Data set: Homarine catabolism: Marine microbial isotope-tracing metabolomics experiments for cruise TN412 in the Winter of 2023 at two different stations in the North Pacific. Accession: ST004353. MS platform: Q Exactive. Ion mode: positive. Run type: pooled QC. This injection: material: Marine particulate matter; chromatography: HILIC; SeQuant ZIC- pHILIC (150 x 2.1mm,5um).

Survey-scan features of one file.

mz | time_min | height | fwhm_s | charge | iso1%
550.562 | 11.24 | 4.1e4 | 14 | - | -
103.071 | 11.24 | 3.2e4 | 7 | - | -
343.042 | 11.24 | 2.5e4 | 9 | - | -
419.552 | 11.26 | 1.9e5 | 18 | - | -
339.048 | 11.26 | 1.8e5 | 20 | - | -
871.079 | 11.26 | 1.8e5 | 15 | - | -
365.551 | 11.26 | 1.4e5 | 19 | - | -
664.058 | 11.26 | 1.3e5 | 20 | - | -
195.069 | 11.26 | 1.3e5 | 9 | - | -
289.041 | 11.26 | 1.3e5 | 20 | - | -
312.547 | 11.26 | 1.3e5 | 20 | - | -
392.052 | 11.26 | 1.2e5 | 15 | - | -
712.568 | 11.26 | 1.2e5 | 14 | - | -
877.070 | 11.26 | 1.0e5 | 17 | - | -
870.079 | 11.26 | 1.0e5 | 15 | - | -
611.054 | 11.26 | 1.0e5 | 21 | - | -
471.557 | 11.26 | 9.8e4 | 18 | - | -
397.045 | 11.26 | 9.8e4 | 20 | - | -
310.550 | 11.26 | 9.5e4 | 11 | - | -
313.546 | 11.26 | 9.2e4 | 17 | - | -
452.045 | 11.26 | 8.3e4 | 23 | - | -
473.554 | 11.26 | 8.2e4 | 16 | - | -
151.083 | 11.26 | 7.6e4 | 10 | - | -
88.064 | 11.26 | 7.5e4 | 17 | - | -
654.073 | 11.26 | 7.5e4 | 16 | - | -
525.559 | 11.26 | 7.1e4 | 15 | - | -
502.051 | 11.26 | 7.0e4 | 12 | - | -
524.560 | 11.26 | 6.3e4 | 19 | - | -
742.564 | 11.26 | 6.3e4 | 11 | - | -
314.544 | 11.26 | 5.5e4 | 9 | - | -
577.563 | 11.26 | 5.3e4 | 17 | - | -
710.571 | 11.26 | 5.2e4 | 18 | - | -
819.073 | 11.26 | 5.2e4 | 17 | - | -
548.067 | 11.26 | 5.1e4 | 15 | - | -
175.108 | 11.26 | 4.5e4 | 16 | - | -
422.548 | 11.26 | 4.5e4 | 11 | - | -
556.554 | 11.26 | 4.1e4 | 7 | - | -
794.570 | 11.26 | 3.5e4 | 10 | - | -
150.079 | 11.26 | 3.2e4 | 7 | - | -
872.077 | 11.27 | 2.3e5 | 16 | - | -
603.066 | 11.27 | 2.1e5 | 23 | - | -
389.056 | 11.27 | 2.0e5 | 21 | - | -
337.051 | 11.27 | 1.4e5 | 16 | - | -
366.549 | 11.27 | 1.1e5 | 13 | - | -
416.556 | 11.27 | 9.0e4 | 11 | - | -
553.558 | 11.27 | 8.6e4 | 21 | - | -
711.569 | 11.27 | 8.2e4 | 21 | - | -
97.089 | 11.27 | 7.7e4 | 29 | - | -
579.560 | 11.27 | 7.6e4 | 11 | - | -
526.558 | 11.27 | 6.9e4 | 11 | - | -
716.562 | 11.27 | 6.6e4 | 13 | - | -
253.141 | 11.27 | 5.8e4 | 11 | - | -
390.055 | 11.27 | 5.4e4 | 12 | - | -
725.050 | 11.27 | 4.5e4 | 14 | - | -
605.562 | 11.27 | 4.3e4 | 9 | - | -
817.076 | 11.27 | 3.2e4 | 13 | - | -
112.420 | 11.27 | 3.2e4 | 86 | - | -
767.070 | 11.27 | 2.9e4 | 9 | - | -
507.046 | 11.27 | 2.8e4 | 26 | - | -
418.553 | 11.29 | 2.1e5 | 16 | - | -
71.038 | 11.29 | 1.3e5 | 15 | - | -
580.559 | 11.29 | 6.8e4 | 17 | - | -
555.556 | 11.29 | 5.2e4 | 20 | - | -
872.575 | 11.29 | 5.0e4 | 17 | 1 | 86
183.035 | 11.29 | 4.3e4 | 14 | - | -
73.035 | 11.29 | 4.1e4 | 16 | - | -
90.061 | 11.29 | 3.1e4 | 17 | - | -
174.113 | 11.29 | 3.0e4 | 6 | - | -
505.048 | 11.30 | 1.2e5 | 23 | - | -
720.055 | 11.30 | 1.2e5 | 22 | - | -
878.067 | 11.30 | 8.1e4 | 14 | - | -
474.553 | 11.30 | 6.8e4 | 15 | - | -
367.548 | 11.30 | 6.5e4 | 17 | - | -
551.561 | 11.30 | 6.4e4 | 23 | - | -
234.041 | 11.30 | 3.8e4 | 15 | - | -
417.555 | 11.32 | 1.8e5 | 13 | - | -
604.065 | 11.32 | 1.7e5 | 16 | - | -
311.549 | 11.32 | 1.5e5 | 17 | - | -
344.041 | 11.32 | 1.2e5 | 25 | - | -
549.065 | 11.32 | 1.1e5 | 18 | - | -
363.553 | 11.32 | 8.2e4 | 11 | - | -
875.572 | 11.32 | 6.3e4 | 5 | - | -
739.568 | 11.32 | 6.0e4 | 22 | - | -
470.559 | 11.32 | 6.0e4 | 22 | - | -
741.566 | 11.32 | 5.2e4 | 16 | - | -
232.044 | 11.32 | 5.0e4 | 23 | - | -
607.559 | 11.32 | 4.7e4 | 9 | - | -
528.554 | 11.32 | 3.9e4 | 14 | - | -
96.081 | 11.34 | 7.2e4 | 37 | - | -
722.053 | 11.34 | 3.7e4 | 20 | - | -
215.088 | 11.34 | 2.9e4 | 7 | - | -
150.076 | 11.39 | 2.6e4 | 5 | - | -
140.107 | 11.39 | 2.4e4 | 13 | - | -
161.092 | 11.40 | 1.3e5 | 9 | - | -
270.148 | 11.40 | 6.0e4 | 5 | - | -
97.040 | 11.40 | 2.9e4 | 6 | - | -
156.984 | 11.42 | 1.3e5 | 10 | - | -
97.017 | 11.42 | 1.1e5 | 6 | - | -
115.958 | 11.42 | 8.5e4 | 13 | - | -
182.067 | 11.42 | 8.3e4 | 6 | - | -
718.022 | 11.42 | 7.0e4 | 3 | - | -
720.020 | 11.42 | 6.7e4 | 8 | - | -
158.081 | 11.42 | 5.5e4 | 11 | - | -
236.113 | 11.42 | 4.9e4 | 12 | - | -
168.961 | 11.42 | 4.5e4 | 22 | - | -
117.955 | 11.42 | 4.4e4 | 5 | - | -
722.017 | 11.42 | 4.3e4 | 4 | - | -
193.134 | 11.42 | 4.0e4 | 86 | - | -
142.061 | 11.42 | 3.2e4 | 5 | - | -
74.061 | 11.43 | 1.8e5 | 13 | - | -
180.105 | 11.43 | 1.6e5 | 7 | - | -
91.055 | 11.43 | 1.4e5 | 24 | - | -
179.102 | 11.43 | 1.0e5 | 7 | - | -
184.112 | 11.43 | 7.0e4 | 7 | - | -
191.103 | 11.43 | 7.0e4 | 9 | - | -
198.011 | 11.43 | 6.4e4 | 9 | - | -
250.129 | 11.43 | 5.3e4 | 8 | - | -
158.981 | 11.43 | 5.0e4 | 22 | - | -
161.063 | 11.43 | 4.8e4 | 9 | - | -
244.118 | 11.43 | 4.6e4 | 19 | - | -
173.916 | 11.43 | 4.0e4 | 5 | - | -
138.907 | 11.43 | 3.8e4 | 5 | - | -
76.076 | 11.43 | 3.4e4 | 11 | - | -
214.943 | 11.43 | 3.1e4 | 5 | - | -
209.987 | 11.43 | 3.1e4 | 5 | - | -
170.958 | 11.43 | 3.0e4 | 8 | - | -
141.007 | 11.43 | 2.5e4 | 13 | - | -
96.922 | 11.45 | 1.2e5 | 6 | - | -
82.946 | 11.45 | 9.1e4 | 8 | - | -
130.086 | 11.45 | 8.0e4 | 8 | - | -
292.036 | 11.45 | 6.2e4 | 9 | - | -
134.100 | 11.45 | 5.0e4 | 7 | - | -
145.134 | 11.45 | 4.7e4 | 10 | - | -
226.108 | 11.45 | 4.1e4 | 13 | - | -
98.919 | 11.45 | 3.7e4 | 8 | - | -
400.244 | 11.45 | 3.6e4 | 12 | - | -
197.117 | 11.45 | 3.4e4 | 9 | - | -
383.218 | 11.45 | 2.8e4 | 48 | - | -
186.160 | 11.45 | 2.7e4 | 10 | - | -
137.082 | 11.45 | 2.5e4 | 4 | - | -
102.055 | 11.46 | 1.1e5 | 10 | - | -
164.030 | 11.46 | 9.8e4 | 7 | - | -
241.155 | 11.46 | 5.8e4 | 223 | - | -
99.045 | 11.46 | 4.2e4 | 11 | - | -
112.896 | 11.46 | 4.0e4 | 6 | - | -
336.326 | 11.46 | 3.2e4 | 6 | - | -
157.097 | 11.46 | 3.1e4 | 28 | - | -
276.132 | 11.46 | 2.7e4 | 14 | - | -
182.033 | 11.46 | 2.6e4 | 6 | - | -
180.003 | 11.46 | 2.4e4 | 6 | - | -
275.135 | 11.48 | 9.6e4 | 12 | - | -
192.087 | 11.48 | 9.2e4 | 9 | - | -
137.984 | 11.48 | 6.0e4 | 5 | - | -
60.058 | 11.48 | 5.1e4 | 9 | - | -
180.073 | 11.48 | 4.7e4 | 9 | - | -
340.072 | 11.48 | 4.6e4 | 9 | - | -
218.896 | 11.48 | 4.4e4 | 10 | - | -
370.046 | 11.48 | 2.9e4 | 6 | - | -
199.181 | 11.48 | 2.7e4 | 10 | - | -
354.051 | 11.49 | 1.2e5 | 45 | - | -
115.123 | 11.49 | 7.5e4 | 22 | - | -
73.065 | 11.49 | 7.5e4 | 10 | - | -
240.142 | 11.49 | 6.1e4 | 24 | - | -
247.118 | 11.49 | 5.4e4 | 9 | - | -
268.250 | 11.49 | 4.7e4 | 33 | - | -
155.950 | 11.49 | 4.1e4 | 9 | - | -
212.033 | 11.49 | 3.7e4 | 12 | - | -
120.972 | 11.49 | 3.0e4 | 9 | - | -
233.063 | 11.49 | 2.8e4 | 8 | - | -
146.081 | 11.49 | 2.7e4 | 11 | - | -
162.113 | 11.49 | 2.7e4 | 6 | - | -
310.311 | 11.49 | 2.5e4 | 39 | - | -
78.956 | 11.51 | 7.9e4 | 7 | - | -
217.155 | 11.51 | 4.2e4 | 10 | - | -
246.110 | 11.51 | 3.7e4 | 10 | - | -
234.097 | 11.51 | 2.7e4 | 10 | - | -
162.929 | 11.53 | 1.1e5 | 11 | - | -
210.076 | 11.53 | 5.7e4 | 11 | - | -
288.944 | 11.53 | 5.1e4 | 16 | - | -
160.901 | 11.53 | 4.9e4 | 10 | - | -
186.944 | 11.53 | 4.0e4 | 12 | - | -
203.956 | 11.53 | 3.6e4 | 10 | - | -
168.946 | 11.53 | 3.6e4 | 8 | - | -
136.950 | 11.53 | 3.0e4 | 11 | - | -
171.960 | 11.53 | 2.4e4 | 10 | - | -
215.077 | 11.53 | 2.4e4 | 9 | - | -
149.060 | 11.53 | 2.4e4 | 14 | - | -
180.895 | 11.53 | 2.4e4 | 11 | - | -
144.928 | 11.54 | 2.2e5 | 11 | - | -
194.118 | 11.54 | 8.9e4 | 95 | - | -
202.922 | 11.54 | 7.9e4 | 10 | - | -
355.934 | 11.54 | 3.9e4 | 15 | - | -
429.138 | 11.54 | 3.1e4 | 13 | - | -
167.107 | 11.54 | 2.5e4 | 17 | - | -
234.918 | 11.54 | 2.4e4 | 8 | - | -
89.108 | 11.56 | 4.1e4 | 47 | - | -
294.155 | 11.56 | 3.7e4 | 11 | - | -
234.185 | 11.56 | 3.5e4 | 26 | - | -
178.903 | 11.56 | 3.3e4 | 11 | - | -
96.958 | 11.57 | 9.2e4 | 16 | - | -
140.959 | 11.57 | 5.0e4 | 25 | - | -
130.933 | 11.59 | 3.2e4 | 15 | - | -
91.055 | 11.62 | 1.2e5 | 11 | - | -
242.116 | 11.62 | 5.6e4 | 10 | - | -
296.066 | 11.62 | 5.5e4 | 10 | - | -
202.108 | 11.62 | 4.0e4 | 14 | - | -
170.129 | 11.62 | 2.6e4 | 101 | - | -
194.078 | 11.62 | 2.3e4 | 7 | - | -
354.099 | 11.64 | 5.9e4 | 82 | - | -
230.096 | 11.64 | 5.6e4 | 12 | - | -
133.074 | 11.64 | 4.1e4 | 8 | - | -
215.088 | 11.64 | 3.1e4 | 7 | - | -
340.083 | 11.64 | 2.7e4 | 35 | - | -
114.067 | 11.64 | 2.6e4 | 22 | - | -
375.938 | 11.64 | 2.6e4 | 37 | - | -
340.036 | 11.65 | 9.3e4 | 8 | - | -
353.936 | 11.65 | 7.3e4 | 40 | - | -
235.081 | 11.65 | 5.8e4 | 40 | - | -
93.066 | 11.65 | 4.5e4 | 8 | - | -
216.123 | 11.65 | 2.8e4 | 13 | - | -
141.113 | 11.65 | 2.5e4 | 24 | - | -
203.053 | 11.67 | 2.3e5 | 16 | - | -
86.061 | 11.67 | 2.1e5 | 59 | - | -
100.113 | 11.67 | 1.3e5 | 56 | - | -
332.076 | 11.67 | 8.6e4 | 14 | - | -
94.063 | 11.67 | 4.4e4 | 8 | - | -
134.019 | 11.67 | 3.4e4 | 8 | - | -
219.027 | 11.67 | 3.1e4 | 24 | - | -
178.059 | 11.67 | 3.0e4 | 31 | - | -
112.051 | 11.67 | 2.9e4 | 18 | - | -
396.395 | 11.67 | 2.6e4 | 21 | - | -
259.107 | 11.67 | 2.6e4 | 12 | - | -
95.061 | 11.68 | 1.1e5 | 108 | - | -
193.095 | 11.68 | 9.6e4 | 102 | - | -
336.088 | 11.68 | 9.2e4 | 8 | - | -
91.053 | 11.68 | 8.5e4 | 7 | - | -
64.017 | 11.68 | 4.3e4 | 23 | - | -
183.161 | 11.68 | 3.8e4 | 27 | - | -
93.045 | 11.68 | 3.5e4 | 20 | - | -
356.880 | 11.68 | 3.4e4 | 12 | - | -
452.881 | 11.68 | 3.3e4 | 12 | - | -
168.032 | 11.68 | 2.5e4 | 5 | - | -
261.121 | 11.70 | 8.1e4 | 20 | - | -
172.116 | 11.70 | 6.7e4 | 117 | - | -
159.077 | 11.70 | 6.4e4 | 10 | - | -
220.118 | 11.70 | 5.4e4 | 12 | - | -
169.122 | 11.70 | 3.0e4 | 36 | - | -
72.081 | 11.72 | 1.5e5 | 35 | - | -
278.995 | 11.72 | 3.3e4 | 17 | - | -
352.909 | 11.72 | 2.6e4 | 8 | - | -
278.903 | 11.73 | 9.6e4 | 13 | - | -
247.129 | 11.73 | 4.2e4 | 8 | - | -
294.973 | 11.73 | 3.9e4 | 10 | - | -
105.074 | 11.75 | 9.3e4 | 68 | - | -
129.066 | 11.75 | 8.2e4 | 13 | - | -
132.066 | 11.75 | 5.7e4 | 16 | - | -
218.936 | 11.75 | 5.7e4 | 19 | - | -
157.074 | 11.75 | 4.9e4 | 12 | - | -
124.041 | 11.75 | 3.9e4 | 35 | - | -
172.097 | 11.75 | 3.3e4 | 25 | - | -
396.916 | 11.75 | 2.7e4 | 9 | - | -
162.076 | 11.76 | 1.0e5 | 12 | - | -
218.139 | 11.76 | 6.7e4 | 10 | - | -
148.043 | 11.76 | 5.9e4 | 8 | - | -
105.045 | 11.76 | 3.1e4 | 41 | - | -
60.058 | 11.78 | 6.2e4 | 14 | - | -
134.081 | 11.78 | 4.5e4 | 12 | - | -
131.118 | 11.78 | 4.0e4 | 24 | - | -
253.946 | 11.78 | 3.9e4 | 11 | - | -
89.035 | 11.78 | 3.5e4 | 36 | - | -
275.928 | 11.78 | 3.5e4 | 23 | - | -
126.092 | 11.78 | 3.2e4 | 65 | - | -
236.073 | 11.79 | 5.4e4 | 46 | - | -
202.034 | 11.79 | 3.1e4 | 12 | - | -
282.030 | 11.79 | 2.9e4 | 44 | - | -
294.877 | 11.79 | 2.6e4 | 24 | - | -
366.109 | 11.79 | 2.5e4 | 16 | - | -
245.150 | 11.79 | 2.4e4 | 8 | - | -
180.052 | 11.81 | 9.5e4 | 12 | - | -
181.122 | 11.81 | 2.8e4 | 25 | - | -
230.139 | 11.81 | 2.8e4 | 14 | - | -
187.058 | 11.81 | 2.7e4 | 8 | - | -
112.051 | 11.83 | 2.7e4 | 39 | - | -
246.022 | 11.84 | 2.7e4 | 9 | - | -
169.986 | 11.86 | 1.7e5 | 13 | - | -
125.038 | 11.86 | 5.2e4 | 40 | - | -
198.124 | 11.86 | 4.0e4 | 15 | - | -
131.034 | 11.86 | 2.4e4 | 10 | - | -
123.117 | 11.86 | 2.4e4 | 19 | - | -
148.004 | 11.87 | 1.7e5 | 11 | - | -
132.043 | 11.87 | 3.8e4 | 9 | - | -
204.996 | 11.87 | 2.8e4 | 12 | - | -
290.135 | 11.87 | 2.5e4 | 12 | - | -
174.011 | 11.89 | 2.0e5 | 11 | - | -
152.029 | 11.89 | 1.8e5 | 12 | - | -
113.110 | 11.89 | 1.1e5 | 240 | - | -
250.111 | 11.89 | 4.1e4 | 10 | - | -
185.960 | 11.89 | 4.0e4 | 9 | - | -
213.052 | 11.89 | 3.5e4 | 9 | - | -
345.046 | 11.89 | 2.7e4 | 9 | - | -
188.092 | 11.89 | 2.6e4 | 17 | - | -
189.985 | 11.91 | 5.2e4 | 12 | - | -
100.025 | 11.91 | 3.1e4 | 29 | - | -
355.368 | 11.91 | 2.4e4 | 68 | - | -
207.987 | 11.91 | 2.4e4 | 10 | - | -
168.003 | 11.92 | 2.7e4 | 6 | - | -
209.021 | 11.92 | 2.7e4 | 11 | - | -
192.069 | 11.92 | 2.4e4 | 12 | - | -
110.027 | 11.94 | 2.7e4 | 14 | - | -
290.034 | 11.94 | 2.4e4 | 17 | - | -
363.140 | 11.95 | 4.1e4 | 10 | - | -
234.134 | 11.95 | 2.8e4 | 65 | - | -
140.047 | 11.97 | 7.1e4 | 11 | - | -
245.096 | 11.97 | 4.3e4 | 24 | - | -
105.111 | 11.97 | 3.0e4 | 25 | - | -
214.004 | 11.97 | 3.0e4 | 9 | - | -
343.296 | 11.97 | 2.9e4 | 36 | - | -
341.104 | 11.98 | 7.0e4 | 140 | - | -
290.269 | 11.98 | 3.4e4 | 39 | - | -
203.956 | 12.01 | 2.8e4 | 18 | - | -
149.060 | 12.01 | 2.4e4 | 26 | - | -
310.045 | 12.01 | 2.3e4 | 26 | - | -
91.055 | 12.05 | 1.3e5 | 30 | - | -
146.093 | 12.05 | 1.3e5 | 11 | - | -
297.049 | 12.05 | 6.0e4 | 65 | - | -
304.100 | 12.05 | 3.2e4 | 10 | - | -
92.071 | 12.05 | 2.7e4 | 27 | - | -
130.159 | 12.06 | 4.1e4 | 34 | - | -
331.049 | 12.06 | 3.5e4 | 13 | - | -
222.113 | 12.06 | 2.7e4 | 41 | - | -
151.090 | 12.08 | 4.6e4 | 12 | - | -
541.050 | 12.08 | 3.0e4 | 13 | - | -
340.348 | 12.08 | 2.7e4 | 20 | - | -
144.066 | 12.08 | 2.6e4 | 11 | - | -
170.056 | 12.08 | 2.4e4 | 11 | - | -
132.102 | 12.09 | 1.4e5 | 13 | - | -
204.123 | 12.09 | 1.1e5 | 12 | - | -
348.060 | 12.09 | 8.5e4 | 8 | - | -
202.108 | 12.09 | 4.2e4 | 13 | - | -
161.092 | 12.09 | 4.2e4 | 12 | - | -
164.136 | 12.09 | 2.8e4 | 22 | - | -
524.139 | 12.09 | 2.6e4 | 13 | - | -
153.090 | 12.11 | 2.3e5 | 13 | - | -
559.149 | 12.11 | 1.3e5 | 6 | - | -
269.087 | 12.11 | 1.3e5 | 11 | - | -
314.145 | 12.11 | 1.2e5 | 10 | - | -
295.144 | 12.11 | 1.1e5 | 6 | - | -
300.099 | 12.11 | 1.0e5 | 12 | - | -
171.077 | 12.11 | 7.9e4 | 12 | - | -
151.084 | 12.11 | 5.4e4 | 12 | - | -
369.008 | 12.11 | 3.8e4 | 13 | - | -
603.112 | 12.11 | 3.2e4 | 9 | - | -
351.007 | 12.11 | 3.0e4 | 11 | - | -
135.061 | 12.11 | 2.6e4 | 10 | - | -
109.029 | 12.11 | 2.6e4 | 15 | - | -
85.029 | 12.12 | 1.2e5 | 14 | - | -
502.157 | 12.12 | 8.3e4 | 9 | 1 | 27
335.033 | 12.12 | 7.3e4 | 12 | - | -
163.060 | 12.12 | 6.2e4 | 13 | - | -
134.064 | 12.12 | 3.9e4 | 19 | - | -
299.096 | 12.12 | 3.8e4 | 12 | - | -
332.083 | 12.12 | 3.4e4 | 10 | - | -
151.048 | 12.12 | 3.3e4 | 13 | - | -
597.098 | 12.12 | 3.1e4 | 6 | - | -
316.073 | 12.12 | 2.7e4 | 10 | - | -
157.029 | 12.12 | 2.4e4 | 56 | - | -
131.047 | 12.14 | 2.2e5 | 11 | 1 | 14
135.067 | 12.14 | 2.1e5 | 11 | - | -
329.025 | 12.14 | 1.3e5 | 13 | 1 | 19
185.032 | 12.14 | 1.3e5 | 10 | - | -
97.029 | 12.14 | 9.9e4 | 13 | - | -
150.087 | 12.14 | 7.5e4 | 10 | - | -
191.040 | 12.14 | 7.0e4 | 13 | - | -
85.042 | 12.14 | 6.3e4 | 8 | - | -
152.087 | 12.14 | 6.0e4 | 11 | - | -
284.295 | 12.14 | 5.7e4 | 112 | - | -
581.131 | 12.14 | 5.5e4 | 6 | - | -
347.026 | 12.14 | 5.4e4 | 17 | - | -
389.087 | 12.14 | 4.8e4 | 8 | - | -
102.055 | 12.14 | 4.8e4 | 13 | - | -
180.087 | 12.14 | 4.7e4 | 13 | - | -
154.087 | 12.14 | 4.1e4 | 14 | - | -
397.057 | 12.14 | 3.4e4 | 8 | - | -
330.140 | 12.14 | 2.8e4 | 6 | - | -
67.042 | 12.14 | 2.7e4 | 46 | - | -
252.090 | 12.14 | 2.6e4 | 6 | - | -
101.071 | 12.15 | 1.1e5 | 13 | - | -
89.055 | 12.15 | 6.4e4 | 13 | - | -
88.058 | 12.15 | 6.2e4 | 13 | - | -
80.050 | 12.15 | 5.7e4 | 19 | - | -
134.057 | 12.15 | 4.4e4 | 13 | - | -
180.045 | 12.15 | 3.0e4 | 19 | - | -
633.184 | 12.15 | 3.0e4 | 9 | - | -
168.069 | 12.15 | 2.9e4 | 7 | - | -
172.097 | 12.15 | 2.5e4 | 20 | - | -
87.092 | 12.17 | 2.3e5 | 4 | - | -
141.113 | 12.17 | 1.4e5 | 8 | - | -
136.064 | 12.17 | 1.2e5 | 10 | - | -
111.092 | 12.17 | 1.1e5 | 4 | - | -
80.949 | 12.17 | 9.7e4 | 5 | - | -
